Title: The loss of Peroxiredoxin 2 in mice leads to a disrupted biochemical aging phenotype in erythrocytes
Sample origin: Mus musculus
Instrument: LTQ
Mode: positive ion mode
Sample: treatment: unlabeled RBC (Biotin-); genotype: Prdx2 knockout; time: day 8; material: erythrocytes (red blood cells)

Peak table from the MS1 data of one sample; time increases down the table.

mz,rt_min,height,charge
237.1,1.31,1.3e4,-
259.0,1.31,3.7e4,1
342.7,1.31,2.1e4,-
161.1,1.31,1.7e4,-
248.1,1.32,9.1e4,-
424.1,1.32,7.0e4,1
162.0,1.32,2.3e4,-
190.1,1.32,1.9e4,-
336.1,1.32,1.9e4,-
329.9,1.32,1.5e4,-
146.3,1.33,4.2e4,-
328.2,1.33,1.1e4,-
198.0,1.33,7.4e4,-
180.1,1.33,3.3e4,-
315.2,1.33,1.2e4,-
309.9,1.34,7.0e4,-
400.0,1.34,6.2e4,-
640.9,1.34,3.2e4,-
390.7,1.34,2.7e4,-
276.2,1.34,2.4e4,-
409.1,1.34,2.3e4,1
374.0,1.34,1.8e4,-
357.2,1.34,1.8e4,-
385.3,1.34,1.8e4,-
401.9,1.34,1.7e4,-
579.9,1.34,1.6e4,-
336.9,1.34,1.4e4,-
626.2,1.34,1.3e4,-
371.0,1.35,7.5e4,-
333.6,1.35,4.1e4,-
355.1,1.35,3.4e4,1
311.2,1.35,2.8e4,-
240.2,1.35,2.6e4,-
366.1,1.35,2.5e4,1
666.0,1.35,2.3e4,-
319.9,1.35,2.1e4,-
503.7,1.35,1.9e4,-
502.1,1.35,1.7e4,-
653.2,1.35,1.3e4,-
798.8,1.35,1.2e4,-
